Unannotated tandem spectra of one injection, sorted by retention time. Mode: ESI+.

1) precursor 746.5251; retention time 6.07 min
81.027,"26"
99.076,"25"
101.092,"17"
115.073,"28"
117.088,"66"
157.102,"35"
157.118,"26"
159.138,"19"
175.132,"75"
185.118,"21"
186.125,"50"
214.135,"24"
215.144,"70"
216.147,"17"
233.177,"33"
244.166,"100"
273.187,"89"
291.219,"18"
302.210,"76"
302.710,"22"
387.236,"18"
389.255,"30"
445.276,"24"
447.293,"32"
447.338,"17"
505.335,"35"
506.344,"21"
563.377,"41"
564.384,"19"
621.419,"32"
679.458,"28"
737.507,"29"
742.584,"18"
743.521,"19"
743.590,"19"
744.840,"19"

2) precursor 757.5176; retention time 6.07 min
108.080,"4"
117.086,"3"
137.109,"2"
159.138,"1"
163.056,"1"
175.132,"2"
186.125,"2"
215.145,"2"
224.170,"2"
226.795,"1"
233.172,"2"
244.174,"2"
262.193,"3"
264.180,"2"
291.192,"1"
291.224,"1"
319.276,"1"
389.251,"2"
391.179,"1"
427.364,"1"
446.233,"1"
505.357,"2"
582.350,"1"
609.328,"1"
642.402,"1"
676.717,"1"
724.795,"1"
747.041,"1"
753.599,"1"
754.483,"1"
754.541,"3"
755.033,"2"
755.602,"26"
755.987,"1"
757.518,"100"

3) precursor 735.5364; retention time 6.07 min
81.066,"9"
87.039,"21"
99.077,"10"
101.093,"28"
108.082,"72"
115.073,"49"
117.088,"71"
137.105,"71"
157.121,"38"
166.128,"27"
173.115,"11"
175.130,"93"
176.138,"14"
195.147,"12"
204.154,"60"
217.179,"10"
224.176,"13"
231.154,"10"
233.176,"100"
262.193,"41"
283.264,"33"
289.201,"10"
291.214,"25"
305.881,"12"
349.242,"10"
349.261,"10"
367.264,"22"
425.314,"19"
426.325,"13"
447.312,"12"
467.807,"9"
483.350,"15"
732.536,"9"
733.473,"17"
733.562,"11"
733.599,"13"

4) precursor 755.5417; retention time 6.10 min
89.057,"30"
99.076,"67"
101.093,"36"
117.089,"48"
149.068,"24"
156.091,"44"
202.135,"27"
215.143,"36"
244.167,"92"
284.274,"23"
285.246,"26"
291.229,"27"
300.138,"24"
302.708,"24"
309.284,"24"
337.103,"50"
411.375,"45"
429.374,"50"
447.292,"50"
448.293,"27"
495.824,"26"
505.335,"61"
737.249,"30"
751.561,"50"
751.833,"70"
752.480,"47"
752.609,"36"
753.544,"100"
753.599,"97"

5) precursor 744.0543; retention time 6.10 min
87.039,"17"
99.077,"27"
115.072,"29"
117.088,"58"
133.083,"14"
157.103,"17"
157.120,"16"
175.129,"22"
177.110,"14"
185.115,"23"
186.122,"100"
215.145,"44"
233.171,"34"
243.159,"17"
244.165,"57"
273.186,"53"
299.065,"12"
301.206,"20"
302.210,"35"
331.209,"12"
389.254,"41"
429.379,"38"
430.383,"11"
447.296,"38"
503.316,"12"
505.336,"25"
506.349,"14"
561.362,"17"
563.375,"17"
621.419,"46"
677.444,"12"
679.465,"32"
737.502,"25"
740.573,"15"
741.585,"69"
742.491,"60"

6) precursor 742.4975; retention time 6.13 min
81.027,"7"
99.079,"10"
101.088,"6"
115.073,"11"
117.086,"8"
173.112,"7"
175.132,"25"
214.139,"12"
215.145,"15"
239.090,"9"
244.170,"8"
262.197,"7"
273.189,"27"
302.210,"6"
339.233,"6"
383.304,"6"
389.249,"9"
390.249,"7"
423.355,"9"
429.095,"6"
445.274,"6"
447.291,"15"
505.329,"13"
561.359,"6"
563.369,"6"
619.397,"9"
621.428,"9"
679.466,"11"
739.518,"7"
739.577,"41"
739.957,"8"
740.033,"8"
740.524,"11"
740.574,"14"
740.969,"7"
742.495,"100"

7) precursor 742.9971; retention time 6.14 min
101.093,"19"
117.087,"13"
157.104,"9"
175.131,"21"
186.123,"28"
206.134,"9"
215.146,"14"
232.805,"7"
243.160,"7"
244.169,"12"
273.191,"34"
279.234,"8"
291.224,"8"
299.059,"14"
302.206,"14"
355.068,"7"
410.393,"7"
417.247,"6"
423.185,"7"
429.378,"7"
433.293,"7"
445.285,"6"
476.331,"7"
503.106,"9"
505.343,"8"
506.329,"10"
603.389,"7"
619.411,"9"
621.417,"8"
630.390,"7"
690.969,"7"
739.566,"33"
739.910,"7"
740.515,"7"
740.577,"19"
742.998,"100"

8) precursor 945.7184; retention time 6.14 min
101.093,"2"
128.144,"2"
137.106,"2"
177.068,"2"
177.112,"2"
179.101,"2"
191.134,"3"
205.119,"2"
261.134,"2"
283.264,"2"
284.271,"4"
365.130,"3"
365.164,"2"
382.199,"2"
395.772,"2"
409.357,"4"
505.428,"2"
631.434,"2"
661.398,"2"
689.136,"2"
731.354,"2"
789.088,"2"
836.631,"2"
897.011,"2"
911.428,"2"
930.302,"2"
941.594,"3"
941.703,"4"
941.767,"9"
942.652,"4"
942.786,"2"
943.565,"2"
943.641,"5"
943.714,"3"
944.107,"2"
945.719,"100"

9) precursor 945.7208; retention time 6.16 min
88.038,"3"
117.093,"2"
121.081,"2"
199.168,"2"
283.265,"5"
284.269,"6"
292.201,"2"
302.211,"3"
315.288,"2"
337.108,"3"
343.899,"2"
355.072,"2"
359.094,"3"
424.343,"2"
446.297,"2"
559.373,"2"
605.441,"2"
629.441,"2"
648.425,"2"
661.359,"2"
689.816,"2"
705.480,"2"
773.503,"2"
861.535,"2"
885.048,"2"
889.114,"2"
901.435,"2"
933.591,"2"
941.108,"2"
941.660,"5"
941.777,"5"
942.765,"6"
943.634,"2"
943.697,"4"
944.114,"2"
945.718,"100"

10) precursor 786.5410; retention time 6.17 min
97.060,"4"
101.091,"5"
117.090,"8"
157.118,"5"
175.130,"10"
193.117,"4"
233.166,"6"
253.857,"4"
283.266,"5"
337.098,"7"
365.137,"10"
389.261,"5"
447.282,"6"
782.541,"4"
782.617,"19"
783.484,"4"
783.539,"43"
783.604,"25"
783.871,"100"
784.206,"50"
784.539,"40"
784.871,"9"
785.034,"4"
786.536,"85"

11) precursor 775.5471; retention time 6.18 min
81.027,"21"
99.077,"58"
101.094,"34"
117.088,"38"
175.134,"59"
186.124,"100"
215.144,"37"
233.172,"21"
244.166,"51"
247.828,"32"
273.187,"80"
302.208,"33"
302.712,"21"
309.280,"21"
331.229,"29"
337.103,"27"
380.248,"20"
409.267,"31"
438.289,"23"
447.298,"46"
467.310,"22"
496.336,"46"
496.832,"50"
505.339,"29"
516.350,"20"
525.352,"32"
561.363,"22"
583.395,"24"
621.414,"57"
622.420,"30"
679.461,"38"
737.510,"24"
771.540,"23"
772.606,"25"
773.574,"22"
775.539,"36"

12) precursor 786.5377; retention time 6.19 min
117.087,"7"
139.076,"2"
173.073,"4"
175.131,"4"
184.075,"2"
186.122,"4"
205.141,"2"
215.144,"4"
273.181,"3"
277.220,"2"
313.193,"3"
331.224,"2"
337.103,"8"
344.899,"2"
347.245,"2"
360.256,"2"
365.138,"3"
366.097,"2"
397.269,"3"
505.332,"3"
621.427,"3"
680.471,"5"
750.593,"3"
765.512,"3"
782.531,"4"
782.623,"8"
782.908,"4"
783.541,"42"
783.872,"53"
784.057,"3"
784.203,"44"
784.281,"2"
784.539,"24"
784.613,"4"
784.872,"7"
786.539,"100"

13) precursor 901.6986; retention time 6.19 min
141.158,"3"
157.121,"5"
177.107,"3"
183.222,"3"
264.166,"2"
271.159,"2"
284.240,"3"
284.264,"5"
291.867,"4"
309.280,"4"
323.144,"3"
399.220,"2"
403.281,"3"
413.752,"3"
417.344,"4"
432.314,"3"
445.354,"3"
562.434,"4"
610.492,"3"
611.420,"4"
820.039,"4"
842.250,"3"
885.444,"3"
893.657,"3"
896.760,"3"
897.720,"9"
898.573,"3"
898.678,"6"
898.730,"4"
899.593,"6"
899.643,"6"
899.698,"5"
899.764,"4"
899.835,"3"
899.933,"3"
901.694,"100"

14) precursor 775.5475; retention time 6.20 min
87.041,"16"
99.077,"28"
101.091,"16"
117.088,"69"
157.101,"14"
157.122,"26"
175.131,"24"
185.114,"20"
186.122,"100"
215.145,"39"
233.176,"19"
244.166,"48"
247.829,"24"
273.186,"23"
283.262,"14"
302.211,"25"
302.711,"20"
325.224,"16"
331.229,"18"
337.107,"14"
380.244,"15"
389.254,"18"
438.284,"12"
438.788,"17"
447.296,"21"
448.296,"13"
467.308,"20"
496.330,"18"
505.350,"12"
563.366,"27"
621.418,"25"
679.467,"23"
680.466,"12"
737.503,"12"
771.676,"12"
772.607,"15"

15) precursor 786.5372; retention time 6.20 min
117.087,"2"
159.133,"2"
175.133,"2"
184.078,"2"
186.122,"1"
244.165,"4"
261.245,"2"
273.186,"3"
337.111,"3"
365.128,"2"
389.255,"2"
447.297,"3"
505.334,"2"
505.361,"1"
563.358,"2"
621.408,"2"
641.435,"1"
675.004,"1"
679.440,"3"
737.532,"2"
764.726,"1"
775.552,"2"
776.055,"2"
782.545,"2"
782.618,"10"
782.679,"2"
783.368,"2"
783.534,"26"
783.602,"10"
783.869,"27"
783.959,"2"
784.065,"4"
784.208,"28"
784.548,"14"
784.882,"7"
786.540,"100"

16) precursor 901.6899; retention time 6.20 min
79.063,"3"
101.096,"2"
108.081,"2"
115.074,"2"
117.086,"2"
166.130,"2"
169.085,"3"
175.129,"4"
215.143,"2"
255.295,"2"
258.227,"2"
266.254,"2"
267.134,"3"
267.213,"2"
268.119,"2"
283.266,"8"
284.266,"4"
337.101,"3"
365.137,"3"
389.243,"2"
471.292,"3"
558.402,"2"
591.473,"3"
687.138,"3"
705.495,"2"
841.585,"2"
841.934,"3"
880.697,"3"
897.728,"3"
898.571,"4"
898.617,"3"
898.684,"4"
898.744,"2"
899.404,"4"
899.715,"4"
901.691,"100"

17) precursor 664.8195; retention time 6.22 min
87.039,"19"
99.080,"30"
115.069,"29"
116.072,"14"
117.089,"100"
133.082,"14"
157.120,"18"
159.133,"15"
166.125,"23"
175.132,"87"
176.146,"12"
195.151,"29"
224.171,"17"
233.170,"89"
234.179,"21"
237.165,"13"
262.192,"13"
266.249,"12"
291.195,"12"
309.228,"20"
311.292,"20"
322.207,"13"
349.261,"25"
407.296,"14"
423.370,"13"
461.250,"13"
465.343,"22"
560.835,"12"
607.400,"20"
647.482,"23"
661.355,"21"
661.458,"13"
661.961,"12"
662.460,"16"
662.509,"23"
662.556,"16"

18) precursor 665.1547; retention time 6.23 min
87.042,"16"
99.075,"17"
101.093,"27"
108.083,"83"
115.072,"34"
117.087,"100"
118.090,"10"
133.088,"10"
137.106,"25"
157.120,"12"
159.136,"17"
166.125,"27"
175.130,"73"
176.131,"15"
185.156,"11"
195.159,"10"
233.177,"38"
291.220,"16"
311.304,"21"
325.202,"15"
337.099,"9"
349.267,"28"
365.140,"12"
366.135,"11"
424.409,"9"
425.318,"14"
426.310,"12"
439.198,"9"
466.334,"9"
483.352,"16"
495.275,"14"
551.324,"11"
661.482,"22"
663.470,"37"
663.508,"42"
663.589,"9"

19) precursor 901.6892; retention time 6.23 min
108.083,"2"
114.092,"2"
117.090,"3"
137.105,"1"
173.154,"2"
180.105,"1"
206.137,"2"
223.136,"1"
224.166,"2"
233.193,"2"
245.217,"1"
273.192,"2"
283.266,"3"
291.080,"2"
291.126,"2"
297.038,"2"
307.190,"1"
316.949,"2"
345.186,"1"
349.257,"2"
365.210,"2"
395.372,"2"
562.547,"2"
563.400,"2"
665.376,"2"
713.619,"1"
734.518,"2"
782.947,"2"
897.737,"2"
898.425,"2"
898.709,"2"
898.755,"2"
898.779,"2"
899.581,"2"
899.671,"5"
901.693,"100"

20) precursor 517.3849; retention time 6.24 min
81.065,"5"
97.058,"5"
115.076,"8"
122.067,"5"
145.092,"5"
149.061,"6"
173.078,"16"
179.067,"6"
204.092,"4"
209.155,"5"
213.096,"4"
218.088,"5"
231.016,"5"
233.070,"4"
233.111,"66"
233.173,"6"
234.124,"8"
251.125,"5"
259.126,"7"
261.150,"5"
277.220,"4"
281.063,"4"
285.126,"6"
289.289,"5"
292.109,"6"
311.193,"5"
337.097,"6"
347.174,"7"
403.234,"7"
460.303,"5"
468.410,"6"
476.398,"6"
488.325,"5"
513.399,"7"
515.390,"28"
517.388,"100"

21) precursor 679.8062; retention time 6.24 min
99.072,"4"
175.132,"7"
228.816,"6"
247.837,"7"
251.190,"4"
267.177,"6"
273.187,"7"
302.206,"6"
302.706,"5"
337.103,"36"
338.106,"8"
365.136,"100"
366.141,"23"
389.245,"5"
438.292,"4"
447.296,"5"
467.313,"6"
467.808,"12"
496.332,"14"
505.328,"6"
525.361,"5"
525.859,"7"
554.372,"5"
555.379,"5"
676.782,"7"
677.474,"9"
677.563,"7"

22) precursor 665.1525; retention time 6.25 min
87.041,"12"
99.075,"24"
100.081,"9"
101.090,"25"
108.082,"28"
115.072,"20"
117.088,"100"
119.095,"9"
135.095,"8"
137.106,"20"
157.120,"21"
166.127,"39"
175.132,"66"
176.132,"10"
195.150,"15"
204.151,"8"
231.161,"8"
233.173,"41"
234.182,"15"
291.220,"21"
311.293,"16"
325.196,"12"
349.257,"11"
365.134,"13"
425.310,"10"
483.357,"9"
541.375,"8"
551.317,"9"
607.388,"10"
661.467,"9"
662.342,"9"
662.477,"10"
662.528,"10"
662.577,"7"
663.471,"38"
663.522,"36"

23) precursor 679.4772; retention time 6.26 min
157.102,"7"
233.174,"5"
244.169,"6"
247.832,"10"
267.176,"18"
302.205,"9"
302.228,"6"
331.223,"4"
337.107,"52"
338.104,"9"
342.224,"7"
351.722,"9"
365.137,"100"
366.139,"33"
371.742,"5"
379.246,"6"
409.274,"7"
409.770,"6"
438.284,"5"
438.308,"5"
439.294,"9"
467.309,"16"
468.301,"6"
487.326,"4"
496.332,"7"
505.338,"5"
525.356,"5"
563.375,"8"
583.396,"7"
641.443,"5"
677.126,"6"
677.449,"5"
677.504,"8"
677.565,"9"
677.791,"6"
679.472,"6"

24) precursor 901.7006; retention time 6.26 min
99.077,"4"
111.081,"2"
113.037,"2"
117.091,"3"
119.049,"2"
149.051,"2"
153.039,"2"
175.108,"2"
179.174,"2"
225.226,"2"
245.155,"2"
253.117,"2"
282.212,"3"
283.262,"3"
284.262,"4"
291.226,"2"
309.115,"2"
333.121,"2"
352.965,"2"
406.696,"2"
436.237,"2"
481.335,"2"
519.588,"2"
549.353,"2"
564.396,"2"
715.454,"2"
814.555,"2"
897.598,"2"
897.633,"2"
897.761,"5"
898.597,"3"
898.740,"2"
899.564,"4"
899.623,"6"
899.710,"3"
901.696,"100"

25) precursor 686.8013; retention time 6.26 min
89.050,"4"
99.089,"4"
108.083,"4"
117.089,"9"
149.098,"4"
161.093,"5"
186.122,"8"
197.073,"4"
213.117,"5"
228.139,"6"
255.131,"4"
257.250,"5"
267.163,"4"
280.197,"5"
283.270,"7"
305.875,"5"
313.693,"5"
325.221,"9"
349.196,"5"
349.290,"4"
438.289,"9"
458.306,"7"
468.331,"5"
642.608,"6"
648.642,"7"
651.500,"4"
666.630,"9"
667.638,"4"
679.466,"4"
680.452,"6"
683.485,"6"
683.563,"5"
684.522,"7"
684.577,"11"
684.651,"6"
686.797,"100"

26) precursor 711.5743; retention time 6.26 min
133.086,"3"
139.141,"2"
144.994,"2"
147.066,"3"
157.121,"2"
175.138,"2"
185.155,"5"
189.159,"2"
211.146,"2"
213.114,"3"
239.135,"3"
251.053,"2"
251.118,"2"
273.190,"3"
283.262,"2"
283.301,"2"
297.099,"3"
337.106,"3"
338.112,"3"
365.138,"8"
366.137,"8"
367.144,"4"
402.291,"2"
423.354,"2"
467.808,"2"
526.378,"2"
657.033,"3"
697.626,"3"
707.485,"3"
708.485,"3"
708.534,"4"
708.625,"3"
709.452,"3"
709.498,"4"
709.553,"7"
711.574,"100"

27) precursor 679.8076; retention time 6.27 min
99.075,"5"
115.073,"9"
117.088,"10"
175.140,"6"
186.121,"5"
228.816,"6"
234.177,"5"
244.164,"6"
247.830,"14"
266.837,"5"
267.176,"8"
286.861,"6"
305.875,"5"
337.105,"29"
338.100,"5"
365.138,"100"
366.140,"27"
371.239,"4"
380.247,"4"
380.749,"6"
389.251,"5"
408.765,"4"
409.264,"7"
438.290,"4"
447.298,"4"
466.295,"4"
467.312,"9"
496.324,"6"
525.350,"7"
525.857,"6"
622.425,"4"
677.476,"6"

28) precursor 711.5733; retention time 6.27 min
99.077,"2"
115.069,"2"
133.081,"3"
155.104,"2"
157.119,"2"
196.137,"2"
205.156,"2"
255.187,"2"
265.155,"2"
311.311,"2"
345.229,"2"
365.135,"4"
366.140,"6"
366.164,"4"
372.306,"2"
401.226,"3"
411.390,"2"
415.285,"2"
416.241,"2"
423.098,"2"
423.365,"2"
427.359,"2"
445.078,"2"
453.310,"2"
484.351,"2"
511.362,"2"
551.492,"3"
585.365,"2"
692.606,"2"
708.481,"3"
708.519,"3"
708.580,"4"
709.478,"3"
709.568,"3"
709.619,"2"
711.575,"100"

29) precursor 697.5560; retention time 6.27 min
87.041,"3"
108.082,"8"
151.083,"4"
157.128,"3"
167.107,"3"
177.091,"3"
215.142,"3"
233.174,"3"
234.201,"3"
247.826,"4"
269.097,"3"
291.205,"3"
298.277,"3"
305.882,"4"
331.212,"3"
337.109,"5"
350.259,"4"
411.360,"3"
422.903,"3"
423.257,"4"
430.336,"3"
534.386,"4"
548.465,"3"
567.421,"4"
603.526,"3"
626.439,"3"
654.035,"3"
694.266,"3"
694.425,"3"
694.562,"4"
694.925,"4"
694.980,"4"
695.478,"8"
695.544,"13"
695.642,"3"
697.558,"100"

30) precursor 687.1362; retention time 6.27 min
107.082,"4"
117.085,"6"
152.088,"4"
175.129,"6"
186.123,"7"
213.118,"6"
221.055,"5"
228.814,"4"
233.173,"8"
247.830,"7"
248.163,"4"
280.261,"4"
282.275,"6"
283.264,"15"
286.858,"4"
291.215,"4"
401.234,"5"
403.239,"4"
435.970,"4"
447.298,"5"
601.408,"4"
666.632,"8"
667.407,"4"
679.464,"7"
683.537,"11"
684.549,"5"
684.594,"4"
684.648,"10"
685.448,"10"
685.500,"11"
685.532,"12"
687.138,"100"

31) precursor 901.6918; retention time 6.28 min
89.042,"2"
115.074,"2"
117.088,"1"
127.075,"1"
155.109,"1"
166.128,"1"
195.148,"1"
199.170,"1"
224.177,"2"
237.145,"2"
246.218,"2"
283.261,"3"
286.253,"1"
311.302,"2"
326.220,"1"
349.250,"1"
391.206,"1"
432.149,"2"
447.297,"2"
452.461,"2"
550.799,"1"
585.312,"1"
599.469,"1"
623.394,"1"
629.404,"1"
736.523,"2"
737.279,"2"
848.281,"1"
897.641,"2"
897.715,"4"
898.596,"2"
898.638,"3"
898.737,"2"
899.588,"1"
899.663,"5"
901.694,"100"

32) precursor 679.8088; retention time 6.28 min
99.076,"10"
117.088,"15"
157.100,"6"
175.129,"6"
215.144,"13"
228.814,"5"
233.176,"7"
244.164,"6"
247.836,"10"
248.162,"8"
267.174,"13"
273.185,"14"
286.858,"5"
302.209,"7"
313.203,"4"
322.216,"4"
337.105,"35"
338.109,"11"
365.138,"100"
366.141,"21"
380.249,"8"
381.250,"4"
409.264,"8"
409.776,"6"
438.291,"7"
446.281,"5"
447.294,"5"
467.312,"6"
467.805,"5"
496.331,"4"
603.449,"4"
612.918,"4"
621.425,"6"
676.490,"6"
677.454,"5"
677.485,"6"

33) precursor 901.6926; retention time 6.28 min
117.096,"1"
148.051,"1"
151.106,"1"
207.046,"1"
223.155,"2"
238.139,"1"
272.182,"1"
279.158,"1"
283.267,"4"
284.272,"2"
285.224,"1"
286.275,"1"
291.206,"1"
310.285,"1"
329.202,"2"
337.105,"2"
347.247,"1"
395.364,"2"
418.219,"1"
459.299,"1"
481.406,"1"
489.236,"1"
551.504,"1"
563.372,"2"
737.541,"1"
741.668,"1"
842.198,"1"
882.618,"1"
896.729,"2"
898.090,"1"
898.651,"2"
898.743,"4"
899.692,"3"
899.766,"2"
900.076,"1"
901.695,"100"

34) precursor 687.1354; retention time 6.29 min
109.080,"4"
117.089,"7"
175.132,"12"
176.139,"4"
202.140,"4"
204.153,"6"
234.836,"4"
237.115,"4"
267.180,"7"
283.269,"14"
313.271,"5"
325.221,"7"
389.253,"9"
404.250,"4"
409.276,"9"
444.240,"6"
447.290,"5"
467.819,"5"
505.336,"8"
603.456,"6"
604.407,"5"
612.409,"5"
623.708,"5"
666.637,"10"
667.637,"9"
668.548,"4"
679.453,"5"
683.271,"5"
683.489,"5"
683.537,"5"
684.519,"9"
684.659,"12"
685.447,"9"
685.496,"11"
687.132,"100"

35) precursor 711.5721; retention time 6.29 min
111.073,"2"
117.085,"3"
153.094,"2"
159.001,"2"
166.122,"3"
175.069,"2"
217.110,"2"
230.166,"3"
267.174,"3"
276.202,"2"
295.227,"2"
310.284,"2"
314.237,"2"
337.116,"2"
365.138,"7"
366.143,"10"
394.200,"2"
396.370,"2"
414.387,"3"
431.289,"2"
440.351,"2"
550.438,"3"
563.388,"3"
605.927,"2"
674.438,"2"
688.736,"4"
691.505,"2"
695.228,"2"
697.451,"3"
706.546,"2"
707.563,"2"
708.569,"3"
709.447,"3"
709.500,"2"
709.597,"11"
711.572,"100"

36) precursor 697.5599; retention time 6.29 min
157.120,"3"
175.124,"6"
191.129,"4"
192.180,"3"
195.100,"4"
195.215,"4"
201.161,"5"
230.038,"3"
233.117,"4"
248.168,"4"
257.235,"3"
263.171,"3"
295.194,"6"
302.204,"3"
311.294,"3"
337.106,"4"
351.211,"4"
363.908,"4"
380.207,"4"
380.246,"3"
385.180,"4"
393.852,"4"
418.782,"3"
441.349,"3"
467.296,"4"
502.265,"4"
581.484,"3"
622.400,"3"
679.465,"3"
680.460,"3"
694.569,"3"
694.600,"5"
695.238,"4"
695.450,"3"
695.544,"18"
697.559,"100"

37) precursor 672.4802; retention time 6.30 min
81.026,"15"
99.077,"20"
101.092,"18"
108.083,"82"
117.088,"100"
118.089,"20"
137.105,"76"
157.117,"25"
166.126,"72"
175.132,"81"
185.118,"15"
186.121,"35"
195.149,"58"
195.804,"32"
196.138,"16"
197.111,"16"
204.154,"17"
206.136,"23"
214.137,"20"
215.152,"57"
233.174,"69"
244.165,"15"
252.159,"14"
253.847,"21"
272.180,"24"
273.190,"29"
279.195,"23"
291.225,"18"
302.204,"19"
447.291,"53"
448.295,"19"
505.334,"38"
563.378,"15"
621.416,"15"
657.484,"16"
669.484,"23"

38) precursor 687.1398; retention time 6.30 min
99.077,"5"
108.081,"4"
137.106,"9"
158.121,"3"
189.164,"4"
224.178,"3"
232.087,"4"
267.124,"4"
283.269,"13"
291.223,"4"
325.216,"4"
369.288,"4"
379.740,"4"
403.242,"4"
411.355,"3"
505.345,"5"
516.840,"3"
525.819,"4"
525.850,"3"
554.380,"8"
600.444,"4"
601.252,"4"
603.443,"4"
613.597,"6"
665.156,"4"
667.644,"4"
671.451,"5"
679.477,"6"
683.506,"4"
684.486,"6"
684.527,"3"
684.577,"6"
684.640,"10"
685.442,"6"
685.502,"12"
687.134,"100"

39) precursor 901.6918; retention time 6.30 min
117.087,"3"
223.059,"1"
233.174,"1"
256.166,"1"
262.183,"1"
262.208,"1"
283.267,"4"
284.266,"5"
313.163,"1"
316.315,"1"
333.204,"1"
337.095,"1"
397.699,"2"
407.298,"1"
438.318,"1"
447.293,"1"
456.315,"1"
485.357,"1"
505.319,"1"
547.199,"1"
599.898,"1"
617.477,"2"
662.365,"1"
727.488,"1"
736.459,"1"
784.868,"2"
808.996,"1"
858.501,"2"
885.854,"1"
897.687,"3"
897.743,"5"
898.679,"4"
898.732,"5"
899.624,"3"
899.677,"2"
901.691,"100"

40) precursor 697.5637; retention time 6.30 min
87.039,"4"
97.097,"3"
123.110,"4"
163.112,"4"
166.132,"5"
173.114,"4"
175.124,"5"
205.981,"4"
251.943,"4"
267.182,"4"
267.213,"3"
273.192,"4"
282.166,"5"
301.696,"3"
307.264,"5"
309.282,"4"
315.209,"3"
322.199,"5"
329.084,"4"
337.116,"3"
355.281,"9"
401.262,"4"
408.257,"4"
409.765,"4"
417.226,"5"
428.387,"3"
433.972,"4"
495.320,"7"
503.323,"4"
616.465,"4"
646.481,"4"
691.763,"3"
694.565,"5"
694.610,"4"
695.538,"22"
697.558,"100"

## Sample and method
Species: Homo sapiens
Acquired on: maXis
Material: skin
Clinical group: healthy
Dataset: DrugMetabolism
Repository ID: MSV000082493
